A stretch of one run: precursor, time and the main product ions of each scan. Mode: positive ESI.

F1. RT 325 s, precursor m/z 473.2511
over 40%: 357.2763	358.2803
10 to 40%: 149.1297	163.1435	175.1462	195.1380	211.1466	221.1508
up to 10%: 81.0684	135.1184	147.1140	159.1151	161.1314	207.1376	215.1752	247.1669	261.1825	275.1948

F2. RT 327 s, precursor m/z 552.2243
over 40%: 395.2238	413.2332	493.1906	511.2010	529.2128
10 to 40%: 396.2287	414.2399	431.2444	432.2473	494.1949	512.2051	530.2136	547.2238
up to 10%: 357.2773	449.2556	495.1954	513.2087	548.2311

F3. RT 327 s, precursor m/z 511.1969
over 40%: 395.2263	413.2345	431.2443	511.2015
10 to 40%: 107.0842	396.2269	414.2361	493.1926
up to 10%: 149.1319	154.9368	261.0278	272.9939	357.2762	403.1056	415.2421	417.1271	449.2579	494.1992

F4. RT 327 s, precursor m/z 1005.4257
over 40%: 631.1535
10 to 40%: 357.2797	632.1580	633.1522	1005.4374
up to 10%: 262.8828	358.2841	375.2855	397.2704	398.2627	517.2129	635.1486	637.1651	638.1740	649.1653

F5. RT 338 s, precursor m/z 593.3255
over 40%: 180.0995	303.1676
10 to 40%: 343.1649	344.1694
up to 10%: 124.0744	125.0761	181.1066	304.1685	305.1707	345.1722	386.8454	468.2483	469.2551	470.2593	526.3244	585.3854	591.3104

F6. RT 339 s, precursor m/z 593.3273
over 40%: 180.1001	303.1672
10 to 40%: 304.1715	468.2504
up to 10%: 81.0723	124.0731	151.0049	162.9164	166.0844	181.1028	262.9240	301.1508	336.1277	343.1642	344.1703	345.1708	392.8795	469.2539

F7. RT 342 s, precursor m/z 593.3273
over 40%: 180.0992	303.1678
10 to 40%: 304.1708	343.1632	468.2473
up to 10%: 124.0738	181.1032	344.1689	469.2512

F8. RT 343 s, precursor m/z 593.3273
over 40%: 180.0994	303.1676
10 to 40%: 181.1035	343.1642
up to 10%: 124.0735	301.1533	304.1734	344.1703	345.1773	468.2478	469.2491

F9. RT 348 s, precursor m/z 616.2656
over 40%: 395.2221	413.2334	493.1945	511.2026	540.0041
10 to 40%: 136.9223	161.1294	195.9542	213.9634	313.1509	325.1484	396.2311	414.2379	431.2397	477.9861	494.1938	512.2001	558.0210

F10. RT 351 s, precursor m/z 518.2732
over 40%: 413.2340	431.2448	449.2569
10 to 40%: 395.2262	414.2378	432.2507
up to 10%: 98.0622	396.2242	433.2541	450.2604	467.2669	477.2534	495.2588

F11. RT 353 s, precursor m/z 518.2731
over 40%: 413.2357	431.2460	449.2538	467.2656
10 to 40%: 395.2239	396.2278	414.2381	432.2484	450.2564	468.2692
up to 10%: 381.2880	397.2312	433.2505	451.2694	477.2486	486.2886	495.2542	513.2756

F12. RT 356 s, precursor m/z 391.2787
over 40%: 145.0990	309.2546
10 to 40%: 93.0685	95.0836	107.0832	119.0836	133.0991	147.1145	149.1299	159.1137	161.1300	199.1447	201.1610	213.1611	215.1777	227.1772	337.2513	355.2596

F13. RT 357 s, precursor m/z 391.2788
over 40%: 145.0984	309.2543
10 to 40%: 95.0843	105.0680	107.0843	109.1000	121.0991	133.0986	147.1144	149.1298	159.1151	199.1453	201.1626	213.1611	215.1767	227.1763	310.2619	355.2619

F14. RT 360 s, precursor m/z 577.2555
over 40%: 415.2490	495.2069	513.2176
10 to 40%: 349.0592	397.2420	398.2419	416.2534	433.2601	434.2633	496.2083	514.2201	515.2196
up to 10%: 109.1005	163.1447	431.1403	451.2693	497.2166	531.2293

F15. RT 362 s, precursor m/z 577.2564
over 40%: 397.2379	415.2504	433.2613	495.2063	513.2177
10 to 40%: 163.1480	398.2416	416.2554	434.2639	496.2109	514.2250
up to 10%: 136.9187	172.9397	349.0659	451.2667	497.2113	515.2190	531.2322

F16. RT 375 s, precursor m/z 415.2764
over 40%: 415.2796
10 to 40%: 109.0995	357.2737	358.2771	395.2233	396.2268	413.2351
up to 10%: 95.0831	107.0826	119.0828	121.0986	135.1135	147.1161	149.1304	159.1153	161.1308	248.1696	261.1815

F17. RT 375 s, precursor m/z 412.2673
over 40%: 357.2766
10 to 40%: 358.2798
up to 10%: 95.0838	107.0841	109.0968	149.1293	161.1274	163.1447	175.1452	201.1615	215.1772	217.1941	243.2065	247.1692	261.1825	263.1989	275.2001	339.2626

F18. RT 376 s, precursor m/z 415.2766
over 40%: 415.2804
10 to 40%: 147.1138	357.2799	413.2325
up to 10%: 81.0680	109.0980	119.0828	121.0977	135.1129	145.0998	161.1277	175.1494	195.1344	215.1785	221.1488	261.1849	358.2771	395.2263

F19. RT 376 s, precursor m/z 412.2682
over 40%: 357.2775
10 to 40%: 275.1984	358.2766
up to 10%: 105.0667	109.0996	149.1324	163.1447	167.1071	175.1469	193.1205	207.1343	215.1750	221.1511	223.1699	243.2097	261.1802	339.2672	395.2240

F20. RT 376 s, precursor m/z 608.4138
over 40%: 357.2776
10 to 40%: 358.2788	449.2659	467.2723
up to 10%: 261.1829	339.2665	403.2691	413.2790	421.2738	450.2590	537.2078	545.6783	561.2135	579.2094	590.9221	591.8985	599.9053	608.4219

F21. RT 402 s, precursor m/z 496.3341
over 40%: 184.0696
10 to 40%: 86.0950	104.1047
up to 10%: 158.9590	185.0756	237.9243	313.2740	336.8293	478.3336	496.3316

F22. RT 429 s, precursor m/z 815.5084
over 40%: 815.5147
up to 10%: 205.0398

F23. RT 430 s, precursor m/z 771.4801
over 40%: 771.4899
up to 10%: 572.3571	666.4049

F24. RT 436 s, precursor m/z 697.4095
over 40%: 697.4147
10 to 40%: 694.4777
up to 10%: 208.9658	694.4314	695.4641	695.5103

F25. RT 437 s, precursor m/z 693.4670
over 40%: 693.4754
10 to 40%: 483.2706	489.2560	557.2384

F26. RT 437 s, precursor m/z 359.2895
over 40%: 81.0683	93.0675	95.0838	107.0837	109.0992	121.0990	135.1145	149.1307
10 to 40%: 67.0538	79.0527	105.0679	119.0821	123.1145	133.0993	135.0776	147.1144	161.1315	163.1456

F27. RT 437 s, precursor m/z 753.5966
over 40%: 359.2925
10 to 40%: 341.2814	360.2960
up to 10%: 135.1144	149.1292	163.1469	169.1190	177.1613	195.1354	209.1516	223.1652	245.2252	249.1818	263.1986	277.2153	323.2702	342.2880	361.2991

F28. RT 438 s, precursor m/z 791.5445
over 40%: 433.2624	451.2722	791.5509
10 to 40%: 415.2513	434.2660	452.2742
up to 10%: 359.2946	397.2370	416.2543	435.2689	453.2770	621.9076	755.5277

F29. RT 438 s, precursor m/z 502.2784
over 40%: 415.2511	433.2612	451.2716
10 to 40%: 397.2389	416.2526	434.2657	452.2747
up to 10%: 398.2416	417.2549	435.2684	453.2768	469.2847	470.2836

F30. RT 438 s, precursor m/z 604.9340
over 40%: 359.2920
10 to 40%: 357.2759	360.2956	415.2499	433.2633
up to 10%: 135.1155	149.1304	163.1446	177.1600	195.1337	249.1814	263.1991	323.2708	341.2850	358.2824	397.2395	434.2667	451.2685

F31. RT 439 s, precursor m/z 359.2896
over 40%: 81.0689	93.0686	95.0838	107.0835	109.0985	121.0989	135.1147	149.1301
10 to 40%: 79.0516	119.0825	123.1134	133.0984	135.0782	147.1150	159.1146	163.1466	195.1353	359.2936

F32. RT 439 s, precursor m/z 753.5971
over 40%: 359.2925
10 to 40%: 341.2813	360.2953
up to 10%: 121.0986	135.1137	149.1308	163.1459	177.1621	195.1359	203.1786	209.1516	223.1669	245.2230	249.1825	263.1976	323.2703	342.2849	361.3008

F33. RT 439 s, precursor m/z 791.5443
over 40%: 433.2629	451.2717	791.5516
10 to 40%: 415.2548	434.2659	452.2757
up to 10%: 359.2956	360.2938	416.2588	435.2626	453.2717	469.2913	621.8980	773.5355	774.5522

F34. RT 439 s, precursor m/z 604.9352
over 40%: 359.2937
10 to 40%: 83.0848	341.2822	357.2762	360.2978	451.2663
up to 10%: 123.1144	163.1446	177.1533	195.1378	245.2269	249.1799	303.2422	415.2403	433.2639	434.2673	468.0971	555.2148

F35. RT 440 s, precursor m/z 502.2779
over 40%: 415.2509	433.2615	451.2713
10 to 40%: 397.2418	416.2558	434.2643	452.2759
up to 10%: 124.0365	398.2376	417.2554	435.2690	453.2784	455.2625	469.2848

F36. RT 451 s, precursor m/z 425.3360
over 40%: 321.2083	339.2166
10 to 40%: 357.2276
up to 10%: 375.2379

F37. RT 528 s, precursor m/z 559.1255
over 40%: 559.1292
up to 10%: 184.8840	226.0415	242.8491	286.0104	287.0070	355.0657	356.0780	358.0609

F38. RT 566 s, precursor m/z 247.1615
over 40%: 124.0846
10 to 40%: 66.0343	83.0583	148.0841
up to 10%: 107.0564	125.0858	165.1097	189.1216

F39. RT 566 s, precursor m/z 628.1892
over 40%: 223.0598	355.0659
10 to 40%: 225.0399	266.9971	281.0479	299.0569	356.0671	357.0669	359.0251	360.0275	371.0956
up to 10%: 207.0247	268.9917	285.0143	286.0091	301.0562	341.0081	429.0942

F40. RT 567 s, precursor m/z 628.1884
over 40%: 223.0606	281.0489	299.0616	355.0703	356.0682
10 to 40%: 184.8875	225.0401	239.0890	266.9926	267.9965	285.0082	300.0614	303.0120	341.0159	357.0658	359.0284	371.0968	429.0862

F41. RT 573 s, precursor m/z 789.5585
over 40%: 789.5638
up to 10%: 286.8301

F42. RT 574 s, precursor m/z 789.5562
over 40%: 789.5650
up to 10%: 284.8138	342.7794	397.2730

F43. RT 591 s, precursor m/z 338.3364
over 40%: 69.0688	83.0838	97.0627	97.0993
10 to 40%: 79.0523	81.0682	93.0678	95.0837	100.0741	107.0847	109.0994	111.0789	114.0889	121.0991	125.0945	128.1046	135.1135	149.1281

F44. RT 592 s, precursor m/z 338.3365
over 40%: 69.0687	81.0682	83.0841	93.0682	95.0841	97.0993	100.0735	107.0830	121.0986	135.1149
10 to 40%: 67.0529	79.0533	86.0584	97.0631	109.0986	111.0786	114.0889	149.1301

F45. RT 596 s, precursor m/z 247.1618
over 40%: 124.0844
10 to 40%: 125.0877	148.0856
up to 10%: 59.9313	66.0305	76.9296	83.0578	104.9387	107.0584	135.9677	149.0878

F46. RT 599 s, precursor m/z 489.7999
over 40%: 184.8875	381.7969	426.7950	487.4102
10 to 40%: 80.9464	90.9744	123.0383	242.8454	284.8110	316.7919	318.7890	336.7996	363.7867	379.8077	408.7870	444.8099	471.7999	485.3961

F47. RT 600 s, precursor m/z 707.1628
over 40%: 707.1688
up to 10%: 64.9766	90.9757	107.9648	117.9548	123.0398	190.9026	225.0586	295.1122	301.0579	355.0723	356.0656	359.0309	495.2622

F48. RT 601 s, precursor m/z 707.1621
over 40%: 707.1690
up to 10%: 73.0447	80.9476	223.0621	225.0538	285.0055	299.0693	300.0522	301.0555	302.0556	341.0140	343.0139	355.0677	356.0698	357.0646	361.0184	371.1004	430.0996

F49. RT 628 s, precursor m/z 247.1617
over 40%: 124.0843
10 to 40%: 83.0576	148.0844
up to 10%: 74.9371	76.9335	80.9456	107.0583	125.0882	165.1086

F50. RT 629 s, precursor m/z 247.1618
over 40%: 124.0847
10 to 40%: 107.0581	148.0845
up to 10%: 66.0329	74.9348	80.9461	125.0828	149.0832	165.1097

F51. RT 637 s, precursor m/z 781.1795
over 40%: 781.1866
up to 10%: 107.9632	223.0637	226.9523	299.0717	300.0590	321.1813	342.7775	355.0664	357.0701	359.0320	360.0372	371.0959	372.1048	373.1021	376.1435	429.0882	431.0815

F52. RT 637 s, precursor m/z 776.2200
over 40%: 299.0599	355.0682	356.0668	359.0280	371.0974	429.0912
10 to 40%: 124.0841	223.0606	281.0484	297.0831	341.0063	357.0657	360.0257	372.1038	373.0993	415.0357	430.0910	431.0845

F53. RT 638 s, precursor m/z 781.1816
over 40%: 781.1875
up to 10%: 117.9565	223.0597	281.0475	297.0746	299.0568	342.7775	355.0716	356.0685	357.0676	359.0282	360.0330	371.0964	372.0993	373.0953	417.0360	430.0908	445.1261

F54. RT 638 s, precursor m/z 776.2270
over 40%: 355.0691	356.0679	371.1001
10 to 40%: 223.0611	281.0495	297.0793	299.0591	300.0605	341.0181	357.0674	359.0229	361.0214	372.1021	373.0905	429.0819	430.0867	445.1195	446.1213

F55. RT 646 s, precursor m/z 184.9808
over 40%: 116.9697	126.9648
10 to 40%: 98.9598	99.9661	117.9757	118.9652	127.9735	128.9606
up to 10%: 57.9331	59.9296	84.9436	85.9387	93.9538	100.9542	102.9543	114.9535

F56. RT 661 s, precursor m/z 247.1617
over 40%: 124.0842
10 to 40%: 148.0831	165.1092
up to 10%: 66.0336	80.9449	83.0588	84.0640	107.0565	125.0878

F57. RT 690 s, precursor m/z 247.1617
over 40%: 124.0847
10 to 40%: 107.0583	148.0839
up to 10%: 125.0879	135.9674	165.1130

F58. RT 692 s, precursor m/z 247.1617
over 40%: 124.0848
10 to 40%: 125.0884	148.0834
up to 10%: 83.0579	104.9342	107.0583	145.9610	165.1096

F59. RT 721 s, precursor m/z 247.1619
over 40%: 124.0849
10 to 40%: 107.0578	148.0850
up to 10%: 66.0322	83.0582	125.0885	149.0877	165.1094

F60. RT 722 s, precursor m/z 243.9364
over 40%: 124.0848
10 to 40%: 107.0591	133.9713	148.0845	165.1114
up to 10%: 66.0315	125.0897	143.9694	183.1687

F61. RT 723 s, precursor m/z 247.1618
over 40%: 124.0844
10 to 40%: 107.0579	125.0873	148.0840
up to 10%: 66.0337	83.0586	165.1105

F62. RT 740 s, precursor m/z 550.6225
over 40%: 550.6286
up to 10%: 82.9425	158.9574	181.0800	190.9195	191.0250	216.9182	223.1274	232.0208	251.1178	337.1563	419.2030

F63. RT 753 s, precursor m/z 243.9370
over 40%: 124.0840
10 to 40%: 83.0584	148.0861
up to 10%: 107.0564	115.9628	133.9729	165.1114

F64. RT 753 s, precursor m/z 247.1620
over 40%: 124.0848
10 to 40%: 107.0585	148.0847
up to 10%: 66.0332	83.0587	125.0877	165.1111

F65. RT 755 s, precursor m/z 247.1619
over 40%: 124.0849
10 to 40%: 107.0590	148.0843
up to 10%: 66.0325	83.0595	125.0858	165.1097

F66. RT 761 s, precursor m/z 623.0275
over 40%: 540.0024	623.0314
10 to 40%: 80.9466	200.9476	226.9515	393.9677	477.9845	558.0190
up to 10%: 123.0423	158.9591	251.1215	282.8883	288.9357	290.9391	413.9809	415.9726	456.0041	475.9906

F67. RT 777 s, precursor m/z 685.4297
over 40%: 685.4373
up to 10%: 64.9755	80.9476	107.9657	123.0393	200.9523	216.9184	218.9215	226.9491	243.9425	286.9103	315.1906	344.8598	352.8933

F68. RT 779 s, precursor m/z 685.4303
over 40%: 685.4349
10 to 40%: 216.9191	226.9489
up to 10%: 90.9754	137.0553	158.9628	200.9480	218.9156	237.1064	327.1388	337.1796	394.8816	395.1787

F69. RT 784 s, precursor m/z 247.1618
over 40%: 124.0847
10 to 40%: 107.0574	148.0841
up to 10%: 66.0327	83.0589	125.0870	149.0869	165.1103

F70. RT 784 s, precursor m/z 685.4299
over 40%: 685.4348
up to 10%: 90.9756	200.9501	216.9178	218.9167	226.9495	243.9392	251.1201	286.9331	294.9360	412.8459	478.9020

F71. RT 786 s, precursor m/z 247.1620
over 40%: 124.0847
10 to 40%: 107.0581	148.0844
up to 10%: 66.0324	83.0595	125.0868	165.1116

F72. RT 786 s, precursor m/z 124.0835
over 40%: 77.0373	79.0530	106.0625	107.0700	120.0792	121.0867	122.0930
10 to 40%: 78.0397	80.0493	81.0532	93.0526	95.0479	105.0444
up to 10%: 62.9333	81.0689	91.0387	92.0491	94.0624

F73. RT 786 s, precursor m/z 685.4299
over 40%: 685.4363
up to 10%: 90.9767	158.9614	200.9496	216.9200	218.9203	226.9518	274.8779	352.8947

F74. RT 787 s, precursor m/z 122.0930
over 40%: 77.0371	79.0529	106.0630	120.0782	122.0938
10 to 40%: 92.0470	94.0633	95.0467	105.0425	107.0700
up to 10%: 67.0410	78.0331	80.0502	81.0598	91.0394	91.0523	93.0543	108.0746

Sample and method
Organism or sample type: Homo sapiens
Mass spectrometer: maXis
Study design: Stool and serum metabolomes of patients with inflammatory bowel disease (Crohn's disease, ulcerative colitis) and healthy controls were profiled by untargeted LC-MS/MS. The design compares disease groups and sample types to find molecular signatures of Crohn's disease location and severity.
This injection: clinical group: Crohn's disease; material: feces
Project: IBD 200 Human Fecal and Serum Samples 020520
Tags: human, fecal, IBD
